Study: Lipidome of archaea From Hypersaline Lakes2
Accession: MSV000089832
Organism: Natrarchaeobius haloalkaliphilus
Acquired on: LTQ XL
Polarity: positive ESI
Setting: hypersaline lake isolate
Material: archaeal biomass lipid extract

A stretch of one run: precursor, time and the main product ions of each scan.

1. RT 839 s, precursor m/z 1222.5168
mz, Abundance
326.907, 56
345.253, 20
412.916, 58
431.184, 33
498.408, 27
499.076, 64
517.095, 25
585.003, 74
585.936, 16
603.219, 29
670.911, 100
672.128, 23
689.330, 21
756.858, 89
757.946, 27
775.316, 19
843.081, 50
929.031, 23

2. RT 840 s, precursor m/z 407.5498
mz, Abundance
360.427, 100
361.423, 24
389.385, 5
405.296, 2

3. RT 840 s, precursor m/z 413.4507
mz, Abundance
301.306, 3
325.329, 2
337.383, 4
341.229, 4
351.425, 3
353.418, 4
354.252, 3
355.330, 4
363.266, 3
366.431, 100
375.373, 3
377.375, 4
393.235, 19
394.282, 11
395.343, 29
396.318, 13
397.406, 11
411.313, 54

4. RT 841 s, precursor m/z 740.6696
mz, Abundance
338.334, 11
355.306, 5
356.354, 17
357.357, 7
384.328, 30
385.374, 8
597.628, 4
663.566, 7
681.600, 8
682.544, 7
703.597, 8
704.636, 6
705.552, 6
720.673, 4
721.600, 33
722.651, 22
723.674, 100
724.944, 5

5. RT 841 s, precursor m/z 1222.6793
mz, Abundance
326.871, 77
345.199, 20
412.996, 55
431.138, 37
498.934, 74
517.260, 32
584.904, 100
586.139, 23
603.313, 46
670.956, 95
672.117, 38
689.243, 36
756.490, 21
757.108, 61
758.101, 19
775.281, 26
843.215, 48
928.957, 56

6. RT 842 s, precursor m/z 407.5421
mz, Abundance
360.362, 100
361.446, 26
389.413, 3

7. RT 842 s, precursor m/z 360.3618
mz, Abundance
264.296, 42
285.370, 31
290.400, 85
325.080, 53
343.476, 100
345.557, 21

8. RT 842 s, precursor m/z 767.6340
mz, Abundance
338.386, 53
368.349, 4
384.334, 100
385.418, 2
507.336, 2
649.497, 3
696.151, 2
730.644, 2
731.663, 3
735.490, 4
747.485, 3
748.517, 2
749.543, 4
750.916, 21
751.558, 16
765.739, 3

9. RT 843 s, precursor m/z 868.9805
mz, Abundance
300.147, 4
384.981, 5
443.393, 4
473.985, 5
571.475, 5
706.361, 6
744.319, 6
787.230, 9
796.415, 14
831.636, 9
833.771, 6
842.431, 8
848.852, 10
849.914, 8
851.228, 100
852.281, 31
853.583, 4
866.797, 4

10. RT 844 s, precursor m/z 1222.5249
mz, Abundance
326.911, 61
412.844, 59
431.174, 32
498.338, 25
499.034, 69
517.296, 39
584.916, 90
603.149, 31
670.940, 100
672.220, 31
689.237, 43
756.968, 85
758.175, 32
775.083, 21
843.090, 43
844.087, 21
928.919, 37
1014.779, 25

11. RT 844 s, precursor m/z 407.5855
mz, Abundance
360.357, 100
389.398, 3

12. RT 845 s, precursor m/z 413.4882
mz, Abundance
301.215, 4
335.233, 3
337.346, 7
341.134, 6
349.405, 5
351.374, 7
353.403, 7
354.420, 4
355.257, 7
363.249, 5
375.307, 7
377.312, 6
379.197, 5
393.367, 43
395.404, 70
396.401, 19
397.372, 16
411.348, 100

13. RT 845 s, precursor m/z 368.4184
mz, Abundance
83.078, 3
125.097, 3
147.189, 2
171.133, 3
207.118, 3
221.156, 3
349.322, 8
350.433, 100
351.405, 45
352.437, 9

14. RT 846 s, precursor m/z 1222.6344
mz, Abundance
327.010, 62
413.313, 26
431.259, 35
498.810, 91
517.175, 26
584.808, 98
585.733, 17
603.389, 28
670.978, 100
672.018, 31
756.492, 22
757.305, 79
775.246, 20
842.641, 22
843.304, 36
928.909, 49
1185.504, 25
1186.790, 28

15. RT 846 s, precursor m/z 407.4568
mz, Abundance
360.425, 100
361.425, 25
362.430, 4
389.344, 3
405.384, 3

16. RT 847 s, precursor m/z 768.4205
mz, Abundance
384.226, 100
385.352, 16
507.435, 2
649.471, 3
696.127, 3
735.462, 4
749.622, 4
750.814, 12
751.615, 21

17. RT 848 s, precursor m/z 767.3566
mz, Abundance
321.380, 2
368.431, 6
382.216, 2
384.282, 100
507.392, 2
649.724, 2
663.426, 3
730.392, 2
735.510, 2
747.168, 2
747.832, 4
748.950, 8
749.791, 4
750.927, 10
751.593, 5
764.686, 3

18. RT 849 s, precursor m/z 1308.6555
mz, Abundance
327.101, 30
412.891, 33
431.275, 22
498.519, 39
499.168, 19
517.308, 29
584.892, 100
603.433, 21
670.980, 94
672.210, 18
689.156, 28
756.931, 56
758.023, 19
842.239, 15
843.117, 38
843.949, 14
928.900, 28
1101.080, 13

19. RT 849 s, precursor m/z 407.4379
mz, Abundance
360.396, 100
371.384, 2
388.652, 2
389.382, 3
391.387, 2
405.409, 2

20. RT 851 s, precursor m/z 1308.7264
mz, Abundance
326.924, 50
412.958, 43
431.257, 18
498.887, 64
517.346, 32
584.903, 77
603.267, 23
670.945, 100
672.065, 29
689.123, 19
756.178, 18
757.108, 70
758.178, 21
775.260, 17
843.091, 59
928.592, 17
929.290, 15
1014.648, 19

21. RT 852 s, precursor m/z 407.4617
mz, Abundance
360.324, 100
361.366, 27
362.367, 3
371.422, 2
389.272, 3

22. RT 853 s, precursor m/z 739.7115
mz, Abundance
310.335, 23
355.286, 27
356.381, 52
384.371, 77
399.274, 16
457.535, 15
663.708, 19
680.856, 19
681.605, 46
682.673, 15
703.643, 33
705.001, 39
719.713, 28
721.097, 43
721.708, 79
722.581, 53
723.620, 100
737.557, 21

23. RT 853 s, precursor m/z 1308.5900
mz, Abundance
327.004, 51
345.273, 20
412.822, 50
431.329, 33
498.855, 86
500.023, 18
517.181, 39
584.393, 16
585.133, 84
603.142, 37
671.020, 100
671.983, 27
689.158, 39
757.051, 89
758.017, 26
843.092, 52
928.995, 45
1014.933, 20

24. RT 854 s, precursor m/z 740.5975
mz, Abundance
310.365, 9
355.243, 18
356.313, 29
368.387, 10
384.283, 38
385.422, 12
554.441, 6
579.631, 9
663.627, 8
681.617, 22
703.757, 14
705.029, 31
706.219, 11
720.957, 14
721.592, 43
722.667, 33
723.621, 100
724.488, 15

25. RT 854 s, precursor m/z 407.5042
mz, Abundance
360.374, 100
361.415, 22
389.312, 2

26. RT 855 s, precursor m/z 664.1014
mz, Abundance
155.104, 21
241.186, 5
351.410, 33
352.379, 6
369.337, 16
551.338, 21
552.534, 10
602.571, 4
607.371, 100
608.417, 43
609.610, 4
611.712, 4
612.819, 4
629.502, 5
644.306, 4
645.650, 11
646.580, 6
647.510, 4

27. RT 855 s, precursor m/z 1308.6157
mz, Abundance
327.055, 32
412.423, 21
413.052, 31
431.209, 21
498.818, 78
517.249, 30
584.416, 22
585.060, 72
603.284, 31
670.931, 100
689.236, 25
757.045, 74
775.271, 22
842.614, 25
843.244, 30
861.238, 18
928.900, 42
1015.102, 22

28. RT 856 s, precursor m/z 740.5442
mz, Abundance
355.167, 27
356.236, 28
357.203, 8
384.380, 40
385.273, 9
579.481, 11
597.476, 7
681.494, 23
685.546, 9
703.426, 16
704.586, 18
705.341, 21
706.247, 9
720.618, 13
721.655, 57
722.883, 50
723.785, 100
738.663, 8

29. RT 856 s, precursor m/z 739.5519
mz, Abundance
355.018, 31
356.240, 28
369.381, 18
384.285, 44
579.376, 14
663.629, 17
679.760, 17
681.503, 33
703.407, 41
704.636, 27
705.316, 22
706.024, 15
719.501, 29
720.661, 41
721.660, 100
722.557, 46
723.382, 70
737.434, 19

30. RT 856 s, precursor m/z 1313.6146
mz, Abundance
414.020, 27
499.300, 26
673.019, 39
711.448, 91
797.472, 61
844.887, 23
883.549, 100
884.473, 26
969.573, 64
970.647, 41
1055.556, 65
1056.633, 31
1141.661, 71
1142.620, 45
1227.670, 94
1228.670, 68
1229.522, 22
1311.301, 25

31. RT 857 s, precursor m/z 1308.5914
mz, Abundance
327.019, 65
345.289, 21
412.836, 58
431.157, 27
498.811, 89
517.120, 34
584.974, 82
603.256, 26
670.915, 98
672.123, 20
689.304, 22
756.955, 100
758.151, 24
775.209, 20
843.061, 63
844.056, 20
929.179, 45
1015.085, 23

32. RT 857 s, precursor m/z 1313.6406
mz, Abundance
498.790, 21
499.726, 18
585.941, 28
604.259, 19
671.616, 15
711.536, 67
797.301, 54
798.441, 23
883.473, 82
884.560, 38
969.600, 75
970.510, 22
1055.634, 43
1141.500, 51
1142.917, 34
1143.710, 25
1227.760, 100
1228.722, 44

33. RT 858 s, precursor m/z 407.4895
mz, Abundance
360.410, 100
361.441, 25
389.358, 4

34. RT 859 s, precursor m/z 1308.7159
mz, Abundance
326.942, 78
345.229, 23
412.901, 68
431.195, 27
498.818, 88
517.268, 32
584.455, 21
585.073, 86
603.203, 30
671.067, 100
672.074, 21
689.149, 37
757.078, 96
758.094, 22
842.979, 74
928.876, 40
929.909, 27
1015.110, 19

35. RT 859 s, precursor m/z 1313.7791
mz, Abundance
498.819, 15
625.436, 30
672.519, 22
711.538, 27
757.407, 14
797.438, 39
798.441, 17
883.348, 42
884.547, 21
969.555, 46
970.600, 52
1055.601, 53
1056.644, 41
1141.702, 47
1142.713, 20
1227.631, 100
1228.663, 41
1229.704, 22

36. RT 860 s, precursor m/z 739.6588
mz, Abundance
310.307, 14
355.269, 27
356.263, 27
368.413, 15
369.443, 15
384.302, 64
409.274, 12
579.447, 13
607.697, 10
679.352, 11
681.516, 33
703.601, 28
705.216, 37
719.419, 19
720.426, 30
721.660, 100
722.894, 61
723.726, 35

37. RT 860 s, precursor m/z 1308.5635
mz, Abundance
326.954, 71
412.389, 29
413.004, 40
431.269, 30
498.921, 98
517.278, 39
584.942, 85
603.242, 35
671.069, 100
671.991, 34
689.266, 34
756.495, 25
757.123, 81
758.035, 23
843.120, 58
843.941, 22
929.138, 34
1015.046, 35

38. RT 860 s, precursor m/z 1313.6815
mz, Abundance
625.264, 2
673.059, 3
711.529, 5
797.445, 7
798.393, 3
844.936, 3
883.433, 6
884.461, 4
969.475, 6
970.492, 5
1055.665, 8
1056.507, 3
1141.608, 6
1142.721, 3
1227.621, 11
1228.665, 5
1229.634, 2
1313.681, 100

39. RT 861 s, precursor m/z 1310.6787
mz, Abundance
327.017, 65
413.073, 48
431.195, 32
499.011, 81
517.234, 36
584.970, 82
586.031, 31
603.239, 46
670.485, 31
671.119, 91
672.036, 35
689.163, 39
757.167, 100
758.251, 40
775.126, 33
842.960, 98
843.984, 27
929.079, 52

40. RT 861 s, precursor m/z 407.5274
mz, Abundance
360.396, 100
361.424, 26
362.405, 3
371.434, 3
389.274, 5

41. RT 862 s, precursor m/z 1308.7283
mz, Abundance
326.924, 63
412.768, 62
431.233, 36
498.816, 100
517.298, 24
584.980, 73
586.194, 22
603.317, 25
671.091, 95
672.176, 21
689.145, 24
756.450, 26
757.124, 85
758.032, 22
842.555, 28
843.160, 54
929.111, 34
1015.109, 20

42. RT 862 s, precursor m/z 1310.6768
mz, Abundance
326.990, 42
412.851, 54
431.232, 23
498.295, 22
498.966, 61
517.254, 33
584.957, 100
603.220, 31
671.043, 85
672.078, 27
689.188, 26
756.480, 23
757.169, 70
758.096, 26
842.616, 39
843.300, 26
844.047, 22
929.074, 40

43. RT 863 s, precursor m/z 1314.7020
mz, Abundance
625.424, 25
711.530, 64
712.445, 37
797.561, 93
798.648, 20
883.516, 87
884.394, 42
969.613, 81
970.626, 40
1055.497, 76
1056.579, 37
1057.592, 21
1141.629, 61
1142.600, 34
1143.794, 21
1227.728, 100
1228.685, 69
1229.800, 28

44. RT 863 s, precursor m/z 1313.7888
mz, Abundance
498.963, 22
625.351, 29
711.394, 65
759.004, 28
797.503, 81
798.628, 28
883.489, 56
884.510, 57
969.551, 100
970.677, 35
1055.554, 94
1056.526, 55
1141.640, 65
1142.649, 53
1143.717, 36
1227.636, 93
1228.693, 81
1229.736, 27

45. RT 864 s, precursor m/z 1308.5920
mz, Abundance
326.956, 60
345.109, 23
412.887, 61
431.137, 28
498.916, 79
517.218, 30
584.064, 23
584.984, 96
603.263, 35
670.426, 27
671.062, 91
672.077, 22
689.207, 33
756.996, 100
758.111, 19
775.326, 21
843.043, 60
929.168, 48

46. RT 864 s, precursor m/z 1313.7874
mz, Abundance
625.440, 24
672.167, 36
673.245, 32
711.462, 45
759.321, 29
797.393, 91
798.570, 33
883.548, 96
884.633, 37
969.623, 100
970.590, 56
1055.559, 61
1056.649, 53
1141.580, 74
1142.606, 61
1227.650, 89
1228.671, 65
1229.757, 21

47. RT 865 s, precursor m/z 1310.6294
mz, Abundance
327.021, 51
412.909, 60
431.213, 28
498.974, 69
517.209, 39
585.032, 81
586.088, 32
603.113, 34
670.985, 100
672.059, 33
689.253, 34
756.315, 22
757.146, 87
758.070, 24
775.168, 29
843.119, 60
929.099, 41
1014.907, 33

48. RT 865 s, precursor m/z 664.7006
mz, Abundance
155.073, 34
240.870, 17
326.916, 9
333.396, 5
351.393, 100
369.381, 66
370.400, 13
551.391, 16
552.463, 9
559.681, 5
602.653, 5
607.484, 89
608.415, 41
609.432, 11
611.747, 10
612.591, 5
645.655, 14
646.727, 8

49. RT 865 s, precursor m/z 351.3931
mz, Abundance
115.127, 100
116.151, 7
333.359, 100
334.391, 18

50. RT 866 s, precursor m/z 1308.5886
mz, Abundance
327.014, 47
345.206, 18
412.971, 49
431.178, 29
498.969, 62
517.233, 29
584.959, 88
603.223, 28
671.009, 100
672.148, 19
689.198, 28
756.575, 27
757.217, 63
775.146, 20
842.582, 33
843.306, 41
928.994, 42
1015.151, 20

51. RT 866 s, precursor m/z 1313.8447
mz, Abundance
625.365, 28
672.164, 23
711.426, 50
712.446, 32
797.441, 73
798.483, 27
883.666, 82
884.640, 27
969.573, 78
970.615, 34
1055.599, 79
1056.498, 35
1141.455, 66
1142.596, 42
1227.606, 100
1228.694, 52
1229.584, 27
1284.446, 29

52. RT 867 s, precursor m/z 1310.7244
mz, Abundance
326.869, 68
412.969, 63
431.143, 35
498.289, 27
499.074, 75
517.250, 39
584.986, 96
586.056, 33
603.243, 35
670.528, 45
671.161, 79
671.991, 36
689.202, 32
756.981, 100
758.029, 39
843.069, 80
844.150, 34
929.116, 62

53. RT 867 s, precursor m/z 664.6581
mz, Abundance
155.151, 34
156.048, 4
240.899, 16
326.996, 12
351.309, 100
352.379, 25
369.341, 67
370.425, 13
551.478, 15
552.483, 10
607.483, 85
608.464, 47
609.500, 8
612.010, 10
631.436, 4
645.743, 15
646.585, 6
647.480, 7

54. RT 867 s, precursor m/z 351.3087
mz, Abundance
115.123, 100
116.129, 5
333.401, 81
334.348, 21

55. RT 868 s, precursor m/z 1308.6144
mz, Abundance
326.899, 65
412.184, 22
412.992, 45
431.292, 29
498.238, 21
498.997, 73
517.185, 36
584.929, 93
603.134, 29
670.516, 43
671.155, 63
672.034, 28
689.267, 33
757.007, 100
775.235, 20
842.848, 65
929.099, 43
1015.084, 24

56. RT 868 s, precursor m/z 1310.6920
mz, Abundance
326.853, 59
413.010, 41
431.161, 26
498.939, 65
517.210, 32
584.995, 84
585.976, 24
603.244, 34
670.984, 100
672.065, 31
689.298, 34
756.972, 84
758.120, 29
775.292, 19
843.019, 60
844.075, 24
929.199, 50
1014.825, 23

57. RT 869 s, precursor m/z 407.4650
mz, Abundance
360.349, 100
361.395, 23
362.404, 3
389.262, 3

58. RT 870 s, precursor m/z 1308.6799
mz, Abundance
326.963, 58
345.234, 29
412.428, 17
413.038, 39
431.094, 23
498.315, 25
499.009, 69
517.177, 32
585.028, 100
603.169, 31
670.221, 19
670.979, 79
689.245, 27
756.944, 91
758.141, 19
775.286, 26
842.982, 71
929.150, 36

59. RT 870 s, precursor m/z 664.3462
mz, Abundance
155.132, 28
241.041, 9
326.920, 7
333.399, 5
351.382, 100
352.419, 21
369.396, 68
370.391, 13
551.487, 17
552.388, 10
602.591, 8
607.467, 94
608.551, 45
609.484, 7
611.962, 9
644.841, 5
645.690, 14
646.588, 6

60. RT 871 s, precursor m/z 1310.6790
mz, Abundance
326.960, 61
412.799, 80
431.141, 36
498.946, 100
517.251, 41
584.995, 96
603.289, 37
670.548, 48
671.172, 90
672.058, 38
689.156, 38
756.613, 41
757.299, 82
758.376, 45
775.127, 35
843.092, 71
929.068, 43
1015.007, 40
